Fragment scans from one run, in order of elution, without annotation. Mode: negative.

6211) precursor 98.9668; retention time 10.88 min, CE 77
strong (>30%): 59.0139 41.9986
medium (5-30%): 85.0950 74.0793 87.8946 43.9067

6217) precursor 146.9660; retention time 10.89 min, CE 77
strong (>30%): 61.9884

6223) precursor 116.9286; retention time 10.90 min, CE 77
strong (>30%): 116.9286 99.9258

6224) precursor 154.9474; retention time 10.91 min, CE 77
strong (>30%): 154.9474 59.0138
medium (5-30%): 76.9700
weak (<5%): 94.9806

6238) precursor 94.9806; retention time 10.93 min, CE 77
strong (>30%): 76.9701 94.9806

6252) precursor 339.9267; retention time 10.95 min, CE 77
strong (>30%): 61.9883
medium (5-30%): 79.9574
weak (<5%): 183.0124

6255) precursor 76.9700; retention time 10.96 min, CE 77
strong (>30%): 76.9701
medium (5-30%): 59.9673

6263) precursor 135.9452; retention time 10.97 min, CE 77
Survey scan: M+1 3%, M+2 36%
strong (>30%): 109.9421 135.9452

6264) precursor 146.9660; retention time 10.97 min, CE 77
strong (>30%): 61.9884

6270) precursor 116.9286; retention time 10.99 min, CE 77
strong (>30%): 116.9286
medium (5-30%): 99.9258

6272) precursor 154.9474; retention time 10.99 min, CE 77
strong (>30%): 154.9475 59.0139
medium (5-30%): 76.9700
weak (<5%): 94.9806

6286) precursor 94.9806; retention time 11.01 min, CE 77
strong (>30%): 76.9701 94.9806

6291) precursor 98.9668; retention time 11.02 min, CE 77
strong (>30%): 59.0139 41.9985

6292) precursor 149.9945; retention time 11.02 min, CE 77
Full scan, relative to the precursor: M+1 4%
strong (>30%): 41.9985 149.9949 106.0050 78.9592 132.9966
medium (5-30%): 86.0061 100.9810 57.0188

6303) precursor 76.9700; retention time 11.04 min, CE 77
strong (>30%): 76.9701
medium (5-30%): 59.9673

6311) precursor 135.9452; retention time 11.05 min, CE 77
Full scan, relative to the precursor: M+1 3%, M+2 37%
strong (>30%): 109.9421 135.9452

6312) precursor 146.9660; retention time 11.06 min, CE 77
strong (>30%): 61.9884

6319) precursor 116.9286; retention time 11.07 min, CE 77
strong (>30%): 116.9286 99.9258

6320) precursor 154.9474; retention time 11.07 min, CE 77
strong (>30%): 154.9475 59.0139
medium (5-30%): 76.9700
weak (<5%): 94.9806

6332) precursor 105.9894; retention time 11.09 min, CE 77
strong (>30%): 59.9965
medium (5-30%): 105.9894

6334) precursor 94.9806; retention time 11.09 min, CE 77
strong (>30%): 76.9701 94.9806

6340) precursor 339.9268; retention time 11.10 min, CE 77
strong (>30%): 61.9884
medium (5-30%): 79.9575 183.0128

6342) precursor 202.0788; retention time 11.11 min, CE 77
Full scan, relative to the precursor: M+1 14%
strong (>30%): 137.9409 159.0092 61.9885 149.0716
medium (5-30%): 66.0098

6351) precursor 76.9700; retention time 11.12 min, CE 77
strong (>30%): 76.9701
medium (5-30%): 59.9673

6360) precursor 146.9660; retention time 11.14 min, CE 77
strong (>30%): 61.9884

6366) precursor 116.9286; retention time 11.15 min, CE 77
strong (>30%): 116.9286
medium (5-30%): 99.9258

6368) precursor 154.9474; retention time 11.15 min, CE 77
strong (>30%): 154.9475 59.0139
medium (5-30%): 76.9701
weak (<5%): 94.9807

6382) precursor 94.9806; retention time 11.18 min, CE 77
strong (>30%): 76.9701 94.9806

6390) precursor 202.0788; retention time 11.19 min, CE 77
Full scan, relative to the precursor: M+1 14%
strong (>30%): 137.9408 159.0096 119.0173 117.9287 66.0098 135.9080 77.0239

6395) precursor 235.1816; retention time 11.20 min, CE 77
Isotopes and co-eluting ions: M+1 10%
strong (>30%): 235.1815
medium (5-30%): 121.0408 76.9701 216.9104 179.1190 61.9884
weak (<5%): 216.9398 192.9031 177.0921 178.9839 156.9440 154.8406

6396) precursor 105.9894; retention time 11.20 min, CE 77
strong (>30%): 59.9965
medium (5-30%): 105.9896

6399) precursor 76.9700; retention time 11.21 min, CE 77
strong (>30%): 76.9701
medium (5-30%): 59.9674

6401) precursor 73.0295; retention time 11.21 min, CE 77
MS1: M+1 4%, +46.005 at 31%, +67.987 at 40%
strong (>30%): 73.0295
weak (<5%): 44.9982

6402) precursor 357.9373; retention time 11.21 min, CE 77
strong (>30%): 61.9884
medium (5-30%): 276.9319

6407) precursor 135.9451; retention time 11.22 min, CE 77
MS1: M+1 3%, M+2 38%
strong (>30%): 109.9421 135.9452

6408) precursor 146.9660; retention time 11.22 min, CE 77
strong (>30%): 61.9884

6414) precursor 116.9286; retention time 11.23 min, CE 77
strong (>30%): 116.9286
medium (5-30%): 99.9258

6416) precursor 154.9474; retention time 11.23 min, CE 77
strong (>30%): 154.9474 59.0138
medium (5-30%): 76.9701

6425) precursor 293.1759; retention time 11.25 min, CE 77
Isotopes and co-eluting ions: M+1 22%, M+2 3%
strong (>30%): 221.1547 236.1055 274.8812 220.1468
medium (5-30%): 214.9140 293.1788 96.9602 275.8805 232.9250 192.1157 154.9471 176.9300 207.1392 126.9050 71.0139
weak (<5%): 61.9884

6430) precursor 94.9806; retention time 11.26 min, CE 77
strong (>30%): 76.9701 94.9806

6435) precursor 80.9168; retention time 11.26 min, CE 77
strong (>30%): 80.9169
weak (<5%): 40.1892 44.0887 64.0694 44.8538 48.8513 76.6826

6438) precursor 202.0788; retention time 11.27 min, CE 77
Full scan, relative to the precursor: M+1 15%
strong (>30%): 137.9408 117.9289 76.9702 100.9259 61.9884
medium (5-30%): 156.0333 100.0753 81.9388

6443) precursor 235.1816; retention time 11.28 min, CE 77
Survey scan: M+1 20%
strong (>30%): 235.1817
medium (5-30%): 121.0407 76.9701 216.9099 192.9033 179.1189 61.9884
weak (<5%): 216.9219 156.9442 216.9398 177.0917 79.9574 154.9473 178.9834 75.9619 94.8702 222.1996 153.9394

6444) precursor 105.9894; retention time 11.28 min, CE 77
strong (>30%): 59.9965 105.9895

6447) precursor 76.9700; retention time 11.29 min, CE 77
strong (>30%): 76.9701
medium (5-30%): 59.9673

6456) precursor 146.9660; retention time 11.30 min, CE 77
strong (>30%): 61.9884

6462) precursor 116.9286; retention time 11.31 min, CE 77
strong (>30%): 116.9286
medium (5-30%): 99.9258

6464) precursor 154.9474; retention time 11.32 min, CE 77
strong (>30%): 154.9475 59.0139
medium (5-30%): 76.9701

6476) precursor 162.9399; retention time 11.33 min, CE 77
strong (>30%): 61.9884 118.9927
medium (5-30%): 116.9215

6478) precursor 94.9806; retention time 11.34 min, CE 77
strong (>30%): 76.9701 94.9806

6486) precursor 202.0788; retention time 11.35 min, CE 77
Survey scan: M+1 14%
strong (>30%): 137.9408 159.0095 117.9289 119.0172 194.0657 168.9312 155.9964 53.0536

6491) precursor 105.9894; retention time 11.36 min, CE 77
strong (>30%): 59.9965
medium (5-30%): 105.9895

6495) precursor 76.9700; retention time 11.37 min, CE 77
strong (>30%): 76.9701
medium (5-30%): 59.9673

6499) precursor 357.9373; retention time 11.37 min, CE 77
strong (>30%): 61.9884
medium (5-30%): 276.9320
weak (<5%): 274.8811

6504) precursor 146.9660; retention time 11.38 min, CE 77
strong (>30%): 61.9884

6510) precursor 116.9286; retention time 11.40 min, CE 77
strong (>30%): 116.9286
medium (5-30%): 99.9258

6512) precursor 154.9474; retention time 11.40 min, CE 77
strong (>30%): 154.9475 59.0139
medium (5-30%): 76.9701

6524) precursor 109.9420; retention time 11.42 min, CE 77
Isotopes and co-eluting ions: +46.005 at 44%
strong (>30%): 109.9421
medium (5-30%): 41.9985

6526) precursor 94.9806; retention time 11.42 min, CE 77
strong (>30%): 76.9701 94.9806

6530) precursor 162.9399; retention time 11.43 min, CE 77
strong (>30%): 61.9884 118.9927
medium (5-30%): 116.9211

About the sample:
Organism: Mus musculus
Mass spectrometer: Thermo orbitrap exploris 240
Preparation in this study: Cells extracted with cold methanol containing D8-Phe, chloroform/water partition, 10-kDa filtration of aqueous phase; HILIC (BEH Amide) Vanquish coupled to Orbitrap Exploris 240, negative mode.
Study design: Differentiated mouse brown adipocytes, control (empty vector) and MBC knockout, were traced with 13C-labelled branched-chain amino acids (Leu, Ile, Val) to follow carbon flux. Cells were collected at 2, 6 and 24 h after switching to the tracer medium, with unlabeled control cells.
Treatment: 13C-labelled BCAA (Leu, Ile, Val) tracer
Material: differentiated brown adipocytes
Genotype: MBC knockout
Time: 6 h
Title: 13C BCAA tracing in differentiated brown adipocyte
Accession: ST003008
